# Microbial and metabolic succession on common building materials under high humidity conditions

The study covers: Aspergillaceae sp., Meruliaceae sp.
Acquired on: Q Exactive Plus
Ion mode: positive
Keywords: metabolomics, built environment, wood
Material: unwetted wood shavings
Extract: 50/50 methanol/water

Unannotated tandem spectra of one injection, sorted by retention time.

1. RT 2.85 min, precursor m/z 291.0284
1) 65.025 : 3
2) 137.060 : 5
3) 153.018 : 8
4) 157.083 : 100
5) 172.173 : 4
6) 173.919 : 4
7) 208.976 : 15
8) 226.986 : 51
9) 244.996 : 33
10) 248.002 : 4

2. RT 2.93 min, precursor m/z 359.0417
1) 144.995 : 8
2) 153.018 : 11
3) 156.893 : 6
4) 163.005 : 11
5) 163.153 : 7
6) 167.034 : 100
7) 189.020 : 57
8) 207.032 : 22
9) 217.983 : 7
10) 226.986 : 11

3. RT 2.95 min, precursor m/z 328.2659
1) 75.026 : 83
2) 76.026 : 4
3) 98.984 : 100
4) 117.073 : 5
5) 153.018 : 6
6) 167.034 : 13
7) 169.133 : 4
8) 241.950 : 14
9) 246.862 : 4
10) 286.219 : 7

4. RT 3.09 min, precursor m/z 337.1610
1) 86.035 : 6
2) 130.956 : 3
3) 153.018 : 4
4) 208.976 : 20
5) 226.986 : 48
6) 234.100 : 5
7) 234.123 : 100
8) 241.001 : 3
9) 244.997 : 32
10) 263.008 : 4

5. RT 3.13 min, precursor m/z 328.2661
1) 75.026 : 89
2) 91.940 : 3
3) 93.037 : 4
4) 98.984 : 100
5) 117.073 : 14
6) 167.035 : 5
7) 174.889 : 3
8) 286.219 : 7

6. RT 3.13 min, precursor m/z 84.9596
1) 56.965 : 100
2) 67.016 : 46
3) 67.054 : 33
4) 84.960 : 45

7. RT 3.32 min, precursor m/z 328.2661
1) 75.026 : 68
2) 81.876 : 3
3) 98.984 : 100
4) 117.073 : 5
5) 128.891 : 3
6) 133.934 : 3
7) 159.059 : 4
8) 215.748 : 3
9) 286.220 : 13

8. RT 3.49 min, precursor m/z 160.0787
1) 56.942 : 9
2) 72.937 : 13
3) 75.026 : 15
4) 92.052 : 11
5) 97.969 : 27
6) 113.964 : 100
7) 118.032 : 19
8) 127.979 : 6
9) 133.064 : 7
10) 141.958 : 13

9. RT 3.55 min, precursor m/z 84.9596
1) 56.965 : 100
2) 65.038 : 16
3) 67.016 : 21
4) 67.054 : 39
5) 84.959 : 26

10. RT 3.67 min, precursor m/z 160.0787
1) 56.942 : 8
2) 72.937 : 13
3) 75.026 : 13
4) 92.053 : 11
5) 97.969 : 25
6) 113.964 : 100
7) 118.032 : 22
8) 127.979 : 6
9) 133.065 : 9
10) 141.959 : 13

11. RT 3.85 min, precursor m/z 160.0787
1) 56.942 : 8
2) 72.937 : 13
3) 75.026 : 14
4) 92.052 : 10
5) 97.969 : 25
6) 113.963 : 100
7) 118.032 : 19
8) 127.979 : 6
9) 133.065 : 6
10) 141.958 : 11

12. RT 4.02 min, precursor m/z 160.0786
1) 56.942 : 9
2) 72.937 : 14
3) 75.026 : 20
4) 92.052 : 15
5) 97.969 : 26
6) 113.964 : 100
7) 118.032 : 28
8) 127.979 : 6
9) 133.065 : 10
10) 141.958 : 11

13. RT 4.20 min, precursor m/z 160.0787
1) 56.942 : 7
2) 72.937 : 14
3) 75.026 : 14
4) 92.053 : 12
5) 97.969 : 21
6) 113.964 : 100
7) 118.032 : 22
8) 127.979 : 7
9) 133.065 : 7
10) 141.958 : 12

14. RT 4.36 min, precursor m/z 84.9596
1) 56.965 : 100
2) 67.016 : 20
3) 67.055 : 30
4) 84.959 : 31

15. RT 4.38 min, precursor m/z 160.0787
1) 56.943 : 7
2) 72.937 : 12
3) 75.026 : 16
4) 92.053 : 11
5) 97.969 : 22
6) 113.964 : 100
7) 118.032 : 21
8) 127.979 : 7
9) 133.065 : 8
10) 141.959 : 12

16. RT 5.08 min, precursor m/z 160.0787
1) 56.942 : 8
2) 72.937 : 14
3) 75.026 : 14
4) 92.052 : 11
5) 97.969 : 26
6) 113.964 : 100
7) 118.032 : 22
8) 127.979 : 7
9) 133.065 : 8
10) 141.958 : 11

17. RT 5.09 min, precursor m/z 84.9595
1) 56.965 : 100
2) 66.933 : 21
3) 67.016 : 39
4) 67.054 : 91
5) 84.959 : 52

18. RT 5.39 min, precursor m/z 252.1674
1) 59.049 : 14
2) 82.114 : 7
3) 113.964 : 10
4) 120.057 : 100
5) 121.060 : 16
6) 137.096 : 8
7) 149.023 : 69
8) 191.123 : 7
9) 193.049 : 7

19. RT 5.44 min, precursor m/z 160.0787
1) 56.942 : 8
2) 72.937 : 15
3) 75.026 : 14
4) 92.052 : 12
5) 97.969 : 28
6) 113.964 : 100
7) 118.032 : 23
8) 127.979 : 6
9) 133.065 : 8
10) 141.958 : 12

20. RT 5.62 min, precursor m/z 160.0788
1) 56.942 : 8
2) 72.937 : 13
3) 75.026 : 16
4) 92.053 : 13
5) 97.969 : 24
6) 113.964 : 100
7) 118.032 : 24
8) 127.979 : 7
9) 133.065 : 10
10) 141.958 : 12

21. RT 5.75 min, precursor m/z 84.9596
1) 56.965 : 96
2) 57.034 : 35
3) 57.070 : 52
4) 67.016 : 68
5) 67.054 : 81
6) 84.959 : 100

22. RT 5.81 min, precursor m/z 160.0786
1) 56.942 : 9
2) 72.937 : 13
3) 75.026 : 16
4) 92.052 : 12
5) 97.969 : 23
6) 113.964 : 100
7) 118.032 : 25
8) 127.979 : 8
9) 133.065 : 7
10) 141.958 : 12

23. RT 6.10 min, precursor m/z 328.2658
1) 63.070 : 3
2) 71.905 : 3
3) 75.026 : 95
4) 93.037 : 4
5) 98.984 : 100
6) 117.072 : 7
7) 154.930 : 3
8) 218.866 : 4
9) 246.862 : 14
10) 286.217 : 12

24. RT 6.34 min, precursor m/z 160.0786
1) 56.942 : 7
2) 72.937 : 14
3) 75.026 : 20
4) 92.053 : 16
5) 97.969 : 19
6) 113.964 : 100
7) 118.032 : 32
8) 127.979 : 7
9) 133.065 : 9
10) 141.958 : 12

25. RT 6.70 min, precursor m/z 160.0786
1) 56.942 : 8
2) 72.937 : 13
3) 75.026 : 21
4) 92.052 : 16
5) 97.969 : 24
6) 113.963 : 100
7) 118.032 : 33
8) 127.979 : 7
9) 133.064 : 8
10) 141.958 : 11

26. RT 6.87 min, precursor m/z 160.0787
1) 56.942 : 7
2) 72.937 : 14
3) 75.026 : 28
4) 92.052 : 23
5) 97.969 : 25
6) 113.963 : 100
7) 118.032 : 44
8) 133.064 : 9
9) 136.042 : 8
10) 141.958 : 12

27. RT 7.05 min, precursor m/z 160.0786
1) 56.942 : 8
2) 72.937 : 15
3) 75.026 : 32
4) 92.052 : 30
5) 97.969 : 25
6) 113.964 : 100
7) 118.032 : 52
8) 133.065 : 10
9) 136.042 : 9
10) 141.958 : 9

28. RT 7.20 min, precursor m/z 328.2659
1) 75.026 : 92
2) 93.036 : 4
3) 98.984 : 100
4) 117.073 : 7
5) 167.034 : 9
6) 181.050 : 3
7) 241.169 : 4
8) 246.861 : 6
9) 286.220 : 16

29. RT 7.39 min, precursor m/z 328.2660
1) 75.026 : 92
2) 93.037 : 5
3) 98.984 : 100
4) 117.073 : 8
5) 147.044 : 8
6) 153.018 : 5
7) 181.048 : 5
8) 246.863 : 5
9) 277.704 : 4
10) 286.219 : 8

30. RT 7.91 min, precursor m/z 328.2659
1) 75.026 : 86
2) 98.984 : 100
3) 123.044 : 5
4) 139.039 : 6
5) 147.044 : 36
6) 175.039 : 22
7) 176.040 : 5
8) 177.055 : 6
9) 286.219 : 8
10) 297.075 : 7

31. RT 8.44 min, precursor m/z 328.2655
1) 75.026 : 80
2) 98.984 : 100
3) 117.072 : 6
4) 123.044 : 37
5) 137.060 : 5
6) 177.055 : 7
7) 207.064 : 4
8) 222.209 : 4
9) 286.218 : 6
10) 297.076 : 4

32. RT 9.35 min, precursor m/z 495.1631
1) 123.044 : 9
2) 137.023 : 3
3) 147.044 : 4
4) 165.054 : 7
5) 191.034 : 100
6) 192.037 : 15
7) 259.060 : 4
8) 301.070 : 17
9) 302.074 : 5
10) 343.080 : 7

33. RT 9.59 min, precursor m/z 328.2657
1) 75.026 : 100
2) 98.984 : 88
3) 117.073 : 20
4) 117.995 : 5
5) 137.060 : 11
6) 179.144 : 5
7) 194.908 : 6
8) 265.783 : 7
9) 286.220 : 11
10) 304.230 : 7

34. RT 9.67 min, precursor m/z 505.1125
1) 123.044 : 14
2) 137.023 : 25
3) 235.972 : 6
4) 243.028 : 100
5) 271.745 : 6
6) 290.838 : 8
7) 297.740 : 7
8) 307.310 : 7
9) 311.057 : 8
10) 364.402 : 7

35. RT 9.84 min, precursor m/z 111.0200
1) 56.965 : 24
2) 61.007 : 31
3) 68.994 : 25
4) 69.070 : 89
5) 70.013 : 46
6) 72.937 : 100
7) 77.999 : 53
8) 78.999 : 27
9) 87.004 : 48
10) 88.004 : 30

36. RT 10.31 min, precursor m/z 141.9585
1) 55.054 : 2
2) 56.965 : 10
3) 60.044 : 5
4) 61.007 : 87
5) 70.013 : 100
6) 77.020 : 6
7) 79.018 : 43
8) 83.085 : 5
9) 95.085 : 2
10) 101.054 : 2

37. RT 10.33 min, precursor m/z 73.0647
1) 64.127 : 14
2) 73.065 : 100

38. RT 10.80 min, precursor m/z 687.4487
1) 75.026 : 5
2) 335.167 : 22
3) 339.251 : 5
4) 351.162 : 6
5) 353.176 : 81
6) 354.179 : 6
7) 370.190 : 12
8) 371.187 : 100
9) 372.191 : 14
10) 389.198 : 11

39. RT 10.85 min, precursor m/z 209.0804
1) 55.018 : 38
2) 59.049 : 88
3) 84.959 : 33
4) 121.065 : 38
5) 145.028 : 41
6) 149.059 : 42
7) 149.096 : 39
8) 177.054 : 100
9) 191.069 : 60
10) 209.082 : 54

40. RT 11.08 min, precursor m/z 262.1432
1) 57.070 : 4
2) 75.026 : 46
3) 92.997 : 5
4) 161.096 : 25
5) 164.163 : 6
6) 221.117 : 7
7) 262.143 : 100

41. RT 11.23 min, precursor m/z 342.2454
1) 55.054 : 3
2) 75.026 : 47
3) 93.036 : 3
4) 95.085 : 3
5) 105.033 : 6
6) 117.073 : 3
7) 163.075 : 10
8) 301.140 : 100
9) 302.144 : 13
10) 303.701 : 3

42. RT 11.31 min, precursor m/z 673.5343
1) 66.070 : 1
2) 75.026 : 100
3) 80.007 : 2
4) 93.036 : 9
5) 117.073 : 30
6) 286.219 : 24
7) 300.037 : 2
8) 304.231 : 9
9) 328.267 : 9

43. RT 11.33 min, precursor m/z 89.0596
1) 61.028 : 100
2) 70.065 : 31
3) 72.044 : 90
4) 72.080 : 33

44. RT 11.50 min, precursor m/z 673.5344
1) 75.026 : 100
2) 76.025 : 1
3) 89.041 : 2
4) 93.036 : 7
5) 117.073 : 33
6) 286.219 : 25
7) 295.924 : 1
8) 304.230 : 11
9) 325.395 : 1
10) 328.266 : 9

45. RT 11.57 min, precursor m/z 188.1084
1) 69.045 : 100
2) 70.048 : 6
3) 75.026 : 42
4) 95.033 : 6
5) 105.954 : 20
6) 106.905 : 10
7) 145.059 : 39
8) 147.931 : 8
9) 173.083 : 5
10) 188.108 : 7

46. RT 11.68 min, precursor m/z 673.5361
1) 75.026 : 100
2) 76.025 : 2
3) 89.041 : 3
4) 93.036 : 6
5) 107.052 : 1
6) 117.073 : 32
7) 286.219 : 21
8) 287.224 : 1
9) 304.230 : 9
10) 328.265 : 9

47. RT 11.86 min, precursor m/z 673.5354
1) 75.026 : 100
2) 76.025 : 2
3) 89.042 : 3
4) 93.037 : 6
5) 117.073 : 30
6) 286.219 : 20
7) 287.224 : 2
8) 304.229 : 7
9) 328.266 : 9
10) 360.240 : 2

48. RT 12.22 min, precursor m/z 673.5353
1) 75.026 : 100
2) 76.025 : 1
3) 89.041 : 4
4) 93.036 : 6
5) 117.073 : 34
6) 286.219 : 19
7) 287.222 : 3
8) 304.230 : 9
9) 328.266 : 9

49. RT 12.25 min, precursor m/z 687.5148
1) 75.026 : 100
2) 117.073 : 33
3) 226.181 : 5
4) 256.209 : 3
5) 286.219 : 11
6) 304.231 : 4
7) 328.265 : 4
8) 342.243 : 3
9) 471.836 : 3
10) 594.819 : 3

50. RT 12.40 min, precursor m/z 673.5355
1) 75.026 : 100
2) 76.025 : 2
3) 89.042 : 3
4) 93.037 : 8
5) 117.073 : 32
6) 286.219 : 21
7) 287.224 : 1
8) 304.230 : 8
9) 328.266 : 10

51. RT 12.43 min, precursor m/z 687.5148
1) 75.026 : 100
2) 93.037 : 5
3) 117.073 : 28
4) 226.182 : 6
5) 286.220 : 13
6) 304.232 : 4
7) 328.265 : 4
8) 352.341 : 3
9) 385.236 : 5
10) 615.471 : 4

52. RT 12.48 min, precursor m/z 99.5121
1) 55.054 : 33
2) 83.085 : 100

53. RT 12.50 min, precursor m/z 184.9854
1) 69.045 : 17
2) 75.026 : 18
3) 99.969 : 2
4) 103.955 : 2
5) 143.063 : 49
6) 165.090 : 1
7) 166.061 : 1
8) 167.100 : 100
9) 168.102 : 4
10) 169.078 : 9

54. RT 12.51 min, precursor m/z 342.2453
1) 52.060 : 4
2) 75.026 : 100
3) 93.037 : 7
4) 114.926 : 4
5) 117.073 : 11
6) 167.966 : 5
7) 226.179 : 6
8) 301.140 : 32

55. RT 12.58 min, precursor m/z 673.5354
1) 75.026 : 100
2) 76.025 : 1
3) 89.041 : 2
4) 93.037 : 7
5) 107.052 : 1
6) 117.073 : 34
7) 286.219 : 19
8) 304.230 : 8
9) 328.265 : 10

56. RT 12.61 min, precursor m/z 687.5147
1) 73.047 : 2
2) 75.026 : 100
3) 93.037 : 6
4) 107.052 : 2
5) 117.073 : 33
6) 183.175 : 5
7) 226.180 : 8
8) 286.219 : 10
9) 304.231 : 3
10) 328.266 : 3

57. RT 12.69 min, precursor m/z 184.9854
1) 69.045 : 15
2) 75.026 : 18
3) 99.969 : 2
4) 143.064 : 49
5) 167.100 : 100
6) 168.103 : 3
7) 169.079 : 11

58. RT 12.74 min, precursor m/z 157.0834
1) 70.403 : 2
2) 70.781 : 2
3) 74.494 : 1
4) 91.417 : 2
5) 102.091 : 3
6) 112.872 : 2
7) 157.083 : 100

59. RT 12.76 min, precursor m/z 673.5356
1) 75.026 : 100
2) 76.025 : 2
3) 89.042 : 2
4) 93.037 : 7
5) 107.052 : 2
6) 117.073 : 33
7) 286.219 : 20
8) 304.229 : 10
9) 328.265 : 9

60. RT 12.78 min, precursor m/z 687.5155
1) 75.026 : 100
2) 76.026 : 2
3) 93.037 : 6
4) 117.073 : 34
5) 183.175 : 4
6) 226.180 : 9
7) 256.209 : 2
8) 286.220 : 12
9) 304.232 : 3
10) 328.265 : 7

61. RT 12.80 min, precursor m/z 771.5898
1) 75.026 : 4
2) 149.045 : 47
3) 286.221 : 6
4) 328.266 : 15
5) 360.237 : 100
6) 360.280 : 4
7) 361.241 : 13
8) 521.331 : 4
9) 688.733 : 4
10) 755.584 : 4

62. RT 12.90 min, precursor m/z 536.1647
1) 73.047 : 26
2) 149.045 : 65
3) 221.084 : 10
4) 223.062 : 6
5) 225.043 : 6
6) 281.051 : 100
7) 299.061 : 57
8) 337.390 : 6
9) 344.976 : 9
10) 524.652 : 8

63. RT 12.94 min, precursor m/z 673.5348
1) 75.026 : 100
2) 89.041 : 3
3) 93.037 : 6
4) 117.073 : 31
5) 286.219 : 22
6) 287.221 : 1
7) 304.230 : 8
8) 328.266 : 10
9) 329.269 : 1

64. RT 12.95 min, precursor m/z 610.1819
1) 73.047 : 100
2) 149.045 : 43
3) 221.084 : 87
4) 239.094 : 17
5) 268.978 : 33
6) 281.050 : 44
7) 285.009 : 66
8) 299.061 : 22
9) 355.069 : 77
10) 356.069 : 10

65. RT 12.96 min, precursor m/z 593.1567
1) 73.047 : 100
2) 91.057 : 9
3) 149.045 : 20
4) 221.084 : 38
5) 239.095 : 8
6) 268.977 : 28
7) 281.050 : 25
8) 285.009 : 57
9) 299.062 : 11
10) 355.068 : 24

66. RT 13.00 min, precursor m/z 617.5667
1) 223.081 : 33
2) 288.006 : 26
3) 290.004 : 42
4) 358.062 : 31
5) 359.066 : 100
6) 360.064 : 38
7) 392.149 : 27
8) 421.330 : 25
9) 511.584 : 25
10) 545.359 : 29

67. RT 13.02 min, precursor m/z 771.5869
1) 70.915 : 4
2) 75.026 : 5
3) 126.958 : 4
4) 138.037 : 4
5) 149.045 : 44
6) 167.055 : 4
7) 328.266 : 9
8) 360.237 : 100
9) 361.240 : 16
10) 655.158 : 5

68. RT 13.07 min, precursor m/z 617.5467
1) 221.084 : 18
2) 223.083 : 51
3) 287.006 : 52
4) 288.007 : 20
5) 289.008 : 31
6) 357.067 : 19
7) 358.069 : 28
8) 359.067 : 100
9) 360.065 : 50
10) 361.066 : 25

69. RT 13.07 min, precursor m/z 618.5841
1) 98.987 : 72
2) 103.927 : 76
3) 289.004 : 98
4) 425.269 : 99
5) 533.641 : 100

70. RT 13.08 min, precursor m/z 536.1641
1) 73.047 : 20
2) 149.045 : 58
3) 167.055 : 8
4) 221.084 : 14
5) 223.063 : 9
6) 281.051 : 100
7) 282.051 : 13
8) 299.061 : 43
9) 341.017 : 8
10) 344.977 : 12

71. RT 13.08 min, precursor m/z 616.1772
1) 222.085 : 26
2) 223.081 : 45
3) 284.049 : 28
4) 287.007 : 70
5) 288.006 : 47
6) 289.004 : 38
7) 357.067 : 74
8) 358.067 : 100
9) 359.065 : 100
10) 360.065 : 71

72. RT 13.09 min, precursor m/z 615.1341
1) 221.084 : 29
2) 223.081 : 38
3) 283.048 : 30
4) 287.007 : 66
5) 288.007 : 27
6) 356.069 : 29
7) 357.066 : 100
8) 358.067 : 66
9) 359.065 : 71
10) 615.138 : 82

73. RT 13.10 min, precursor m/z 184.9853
1) 69.045 : 15
2) 75.026 : 17
3) 99.969 : 2
4) 109.933 : 2
5) 118.887 : 2
6) 143.063 : 43
7) 158.170 : 2
8) 167.100 : 100
9) 168.104 : 3
10) 169.079 : 7

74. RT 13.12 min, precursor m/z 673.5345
1) 75.026 : 100
2) 76.026 : 2
3) 89.041 : 4
4) 93.037 : 7
5) 117.073 : 30
6) 286.219 : 19
7) 287.223 : 2
8) 304.230 : 9
9) 328.266 : 9

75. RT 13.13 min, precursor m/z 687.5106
1) 75.026 : 100
2) 89.041 : 2
3) 93.036 : 7
4) 117.073 : 30
5) 149.045 : 3
6) 183.174 : 2
7) 226.180 : 11
8) 251.206 : 2
9) 286.220 : 12
10) 328.266 : 4

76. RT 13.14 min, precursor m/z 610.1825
1) 73.047 : 100
2) 149.045 : 43
3) 221.084 : 86
4) 239.094 : 16
5) 266.999 : 14
6) 268.978 : 32
7) 281.051 : 44
8) 285.009 : 64
9) 299.061 : 19
10) 355.069 : 76

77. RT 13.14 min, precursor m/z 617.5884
1) 223.081 : 29
2) 285.046 : 29
3) 287.006 : 29
4) 288.009 : 29
5) 289.005 : 30
6) 357.069 : 26
7) 358.068 : 100
8) 359.066 : 99
9) 360.066 : 80
10) 361.065 : 84

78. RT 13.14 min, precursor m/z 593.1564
1) 73.047 : 100
2) 91.057 : 11
3) 149.045 : 19
4) 221.084 : 39
5) 239.095 : 9
6) 268.978 : 33
7) 281.051 : 21
8) 285.009 : 68
9) 299.061 : 11
10) 355.069 : 27

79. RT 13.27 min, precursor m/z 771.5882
1) 75.026 : 6
2) 149.045 : 49
3) 167.055 : 4
4) 242.949 : 4
5) 286.220 : 5
6) 313.214 : 4
7) 328.267 : 14
8) 360.237 : 100
9) 361.242 : 7
10) 468.225 : 4

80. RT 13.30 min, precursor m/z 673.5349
1) 75.026 : 100
2) 76.026 : 2
3) 89.042 : 4
4) 93.037 : 6
5) 107.052 : 2
6) 117.073 : 31
7) 286.219 : 20
8) 287.222 : 1
9) 304.229 : 9
10) 328.266 : 9

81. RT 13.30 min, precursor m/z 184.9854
1) 69.045 : 17
2) 75.026 : 19
3) 99.969 : 1
4) 111.092 : 1
5) 143.063 : 49
6) 167.100 : 100
7) 168.102 : 6
8) 169.079 : 9

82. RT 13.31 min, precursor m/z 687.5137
1) 75.026 : 100
2) 93.036 : 7
3) 100.110 : 4
4) 117.073 : 33
5) 209.081 : 4
6) 209.101 : 3
7) 226.179 : 7
8) 260.846 : 4
9) 286.219 : 15
10) 328.266 : 4

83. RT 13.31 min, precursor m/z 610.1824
1) 73.047 : 100
2) 149.045 : 42
3) 221.084 : 89
4) 239.095 : 18
5) 268.978 : 35
6) 281.051 : 46
7) 285.009 : 70
8) 299.061 : 24
9) 355.069 : 84
10) 356.069 : 14

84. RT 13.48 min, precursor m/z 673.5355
1) 75.026 : 100
2) 76.026 : 1
3) 89.042 : 3
4) 93.037 : 5
5) 117.073 : 34
6) 286.219 : 21
7) 287.223 : 1
8) 304.230 : 10
9) 328.265 : 11

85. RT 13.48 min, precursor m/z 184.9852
1) 64.920 : 1
2) 69.045 : 17
3) 75.026 : 21
4) 93.036 : 2
5) 137.954 : 1
6) 143.063 : 53
7) 167.100 : 100
8) 169.079 : 8

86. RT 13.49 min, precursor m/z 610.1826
1) 73.047 : 100
2) 149.045 : 40
3) 221.084 : 86
4) 239.094 : 26
5) 268.977 : 32
6) 281.050 : 48
7) 285.009 : 70
8) 299.060 : 20
9) 355.068 : 80
10) 356.070 : 14

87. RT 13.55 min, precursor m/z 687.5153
1) 75.026 : 100
2) 93.037 : 4
3) 117.073 : 29
4) 183.174 : 3
5) 226.180 : 10
6) 286.220 : 14
7) 304.230 : 4
8) 328.265 : 5
9) 359.946 : 3
10) 375.178 : 3

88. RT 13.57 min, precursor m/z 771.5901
1) 75.026 : 3
2) 149.045 : 48
3) 151.022 : 4
4) 163.061 : 4
5) 263.189 : 4
6) 328.267 : 20
7) 360.238 : 100
8) 361.241 : 10
9) 464.866 : 4
10) 581.743 : 5

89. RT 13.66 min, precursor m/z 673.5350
1) 75.026 : 100
2) 89.042 : 2
3) 93.036 : 6
4) 117.073 : 32
5) 204.213 : 1
6) 286.219 : 17
7) 304.229 : 9
8) 328.266 : 9
9) 340.188 : 1
10) 583.110 : 1

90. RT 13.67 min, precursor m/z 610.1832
1) 73.047 : 88
2) 149.045 : 39
3) 221.084 : 75
4) 239.094 : 23
5) 268.978 : 36
6) 281.050 : 47
7) 285.009 : 74
8) 299.061 : 24
9) 355.069 : 100
10) 356.070 : 10

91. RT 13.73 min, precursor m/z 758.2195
1) 73.047 : 54
2) 149.045 : 82
3) 221.084 : 47
4) 225.043 : 29
5) 281.051 : 100
6) 285.011 : 12
7) 299.061 : 54
8) 341.018 : 43
9) 355.067 : 10
10) 359.027 : 26

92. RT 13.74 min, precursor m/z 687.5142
1) 70.075 : 2
2) 75.026 : 100
3) 93.037 : 5
4) 117.073 : 29
5) 152.027 : 3
6) 226.180 : 11
7) 286.219 : 16
8) 304.229 : 6
9) 328.266 : 5
10) 428.921 : 3

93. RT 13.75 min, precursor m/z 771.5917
1) 75.026 : 4
2) 79.999 : 3
3) 149.045 : 47
4) 167.055 : 4
5) 192.994 : 3
6) 211.777 : 3
7) 286.219 : 6
8) 328.266 : 15
9) 360.237 : 100
10) 361.239 : 17

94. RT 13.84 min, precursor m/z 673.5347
1) 75.026 : 100
2) 76.026 : 2
3) 89.042 : 3
4) 93.036 : 7
5) 117.073 : 32
6) 286.219 : 19
7) 287.224 : 2
8) 304.229 : 8
9) 328.265 : 9
10) 360.240 : 2

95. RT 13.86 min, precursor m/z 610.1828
1) 73.047 : 80
2) 149.045 : 39
3) 221.084 : 84
4) 239.095 : 21
5) 268.978 : 28
6) 281.051 : 50
7) 285.008 : 67
8) 299.063 : 11
9) 355.068 : 100
10) 356.071 : 12

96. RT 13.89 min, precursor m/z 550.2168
1) 73.047 : 12
2) 149.045 : 36
3) 209.011 : 10
4) 221.084 : 100
5) 225.042 : 33
6) 227.022 : 11
7) 239.095 : 22
8) 281.050 : 20
9) 295.103 : 7
10) 299.061 : 10

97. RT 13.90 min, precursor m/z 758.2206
1) 73.047 : 49
2) 149.045 : 70
3) 221.084 : 43
4) 225.043 : 21
5) 281.051 : 100
6) 285.009 : 13
7) 299.061 : 49
8) 341.017 : 28
9) 355.069 : 13
10) 359.028 : 21

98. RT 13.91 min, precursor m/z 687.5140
1) 75.026 : 100
2) 76.025 : 3
3) 93.036 : 3
4) 117.073 : 33
5) 182.192 : 2
6) 226.180 : 9
7) 286.220 : 13
8) 304.231 : 6
9) 328.266 : 9
10) 480.193 : 2

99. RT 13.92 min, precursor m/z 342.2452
1) 75.026 : 100
2) 76.025 : 3
3) 93.037 : 4
4) 109.101 : 3
5) 117.073 : 16
6) 136.904 : 3
7) 256.209 : 4
8) 300.197 : 3
9) 301.141 : 34
10) 302.145 : 3

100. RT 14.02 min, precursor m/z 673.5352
1) 75.026 : 100
2) 89.042 : 4
3) 93.037 : 6
4) 117.073 : 33
5) 286.219 : 19
6) 304.230 : 10
7) 328.266 : 10
